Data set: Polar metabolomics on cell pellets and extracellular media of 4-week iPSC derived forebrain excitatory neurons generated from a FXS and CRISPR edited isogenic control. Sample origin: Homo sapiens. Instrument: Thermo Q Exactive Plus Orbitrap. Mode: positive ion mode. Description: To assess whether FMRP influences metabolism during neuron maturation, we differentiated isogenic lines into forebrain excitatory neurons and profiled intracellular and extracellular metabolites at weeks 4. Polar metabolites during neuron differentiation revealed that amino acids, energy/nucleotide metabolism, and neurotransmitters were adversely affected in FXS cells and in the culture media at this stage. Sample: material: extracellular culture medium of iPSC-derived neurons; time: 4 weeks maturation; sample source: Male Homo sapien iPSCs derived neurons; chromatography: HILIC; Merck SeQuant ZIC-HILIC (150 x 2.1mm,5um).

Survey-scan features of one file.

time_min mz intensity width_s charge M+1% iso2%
8.77 168.069 5.3e4 12 - - -
8.77 138.058 4.7e4 7 - - -
8.79 189.994 7.2e4 13 - - -
8.82 201.087 8.1e4 12 - - -
8.82 365.207 4.6e4 30 - - -
8.84 228.037 1.1e5 16 - - -
8.84 239.014 7.2e4 10 - - -
8.84 152.107 5.4e4 13 - - -
8.84 280.162 4.9e4 10 - - -
8.84 187.144 4.7e4 10 - - -
8.84 279.101 3.3e4 13 - - -
8.87 387.087 8.2e4 23 - - -
8.87 251.989 7.4e4 25 - - -
8.87 173.165 4.8e4 16 - - -
8.87 84.056 4.2e4 6 - - -
8.89 218.039 7.5e4 22 - - -
8.89 240.033 6.6e4 19 - - -
8.89 137.107 6.1e4 38 - - -
8.89 150.103 4.5e4 29 - - -
8.89 212.165 4.2e4 19 - - -
8.89 200.237 3.9e4 12 - - -
8.89 238.180 3.7e4 13 - - -
8.91 74.095 7.2e4 19 - - -
8.91 201.160 4.4e4 17 - - -
8.91 133.076 4.0e4 17 - - -
8.94 260.077 1.4e5 12 - - -
8.94 185.068 5.7e4 6 - - -
8.94 142.142 5.2e4 9 - - -
8.94 200.165 5.0e4 19 - - -
8.94 342.065 4.7e4 7 - - -
8.94 326.280 4.6e4 19 - - -
8.94 175.098 4.4e4 19 - - -
8.94 277.150 4.3e4 13 - - -
8.94 583.276 4.3e4 25 - - -
8.96 318.079 4.1e5 12 - - -
8.96 340.061 2.8e5 12 - - -
8.96 144.928 2.0e5 25 - - -
8.96 186.944 9.0e4 22 - - -
8.96 137.984 8.4e4 23 - - -
8.96 362.043 8.2e4 9 - - -
8.96 245.074 6.1e4 9 - - -
8.96 286.238 5.3e4 26 - - -
8.96 165.071 5.2e4 20 - - -
8.96 286.958 4.9e4 10 - - -
8.96 78.956 4.9e4 19 - - -
8.96 311.269 4.4e4 23 - - -
8.96 281.164 4.1e4 14 - - -
8.96 195.113 4.0e4 12 - - -
8.96 83.050 3.4e4 20 - - -
8.96 139.120 3.2e4 9 - - -
8.99 144.982 6.4e5 13 - - -
8.99 320.034 8.2e4 19 - - -
8.99 320.083 7.5e4 12 - - -
8.99 286.310 6.9e4 56 - - -
8.99 124.044 6.4e4 52 - - -
8.99 170.092 5.7e4 53 - - -
8.99 183.149 4.7e4 13 - - -
8.99 202.922 4.5e4 16 - - -
8.99 180.138 4.1e4 13 - - -
9.01 139.018 6.0e5 50 1 6 -
9.01 212.043 3.4e5 10 - - -
9.01 122.007 1.4e5 20 - - -
9.01 172.072 1.2e5 13 - - -
9.01 216.015 8.8e4 28 - - -
9.01 168.946 5.1e4 9 - - -
9.01 200.128 4.2e4 20 - - -
9.03 89.108 3.4e5 88 - - -
9.03 298.052 1.7e5 16 - - -
9.03 124.041 1.4e5 48 - - -
9.03 219.073 6.1e4 28 - - -
9.03 237.996 6.0e4 12 - - -
9.03 428.036 5.7e4 13 - - -
9.03 183.113 4.0e4 14 - - -
9.03 258.031 3.7e4 16 - - -
9.06 343.123 1.2e5 28 - - -
9.06 120.973 8.9e4 19 - - -
9.06 75.094 5.6e4 26 - - -
9.06 586.214 5.5e4 22 - - -
9.06 156.093 5.2e4 13 - - -
9.06 313.176 5.2e4 39 - - -
9.06 145.050 5.0e4 26 - - -
9.06 257.978 4.9e4 9 - - -
9.06 239.128 4.4e4 14 - - -
9.08 388.181 5.3e5 25 1 16 -
9.08 163.060 1.2e5 16 - - -
9.08 267.045 7.7e4 19 - - -
9.08 156.991 7.0e4 29 - - -
9.08 85.029 5.8e4 26 - - -
9.08 94.046 5.3e4 40 - - -
9.08 96.064 5.1e4 37 - - -
9.08 182.118 4.3e4 19 - - -
9.08 168.069 4.1e4 19 - - -
9.11 360.150 1.3e5 26 - - -
9.11 389.026 8.7e4 14 - - -
9.11 707.221 7.3e4 9 - - -
9.11 186.961 5.9e4 35 - - -
9.11 97.029 5.7e4 26 - - -
9.11 194.045 3.9e4 14 - - -
9.11 127.039 3.1e4 10 - - -
9.13 139.018 6.3e5 52 - - -
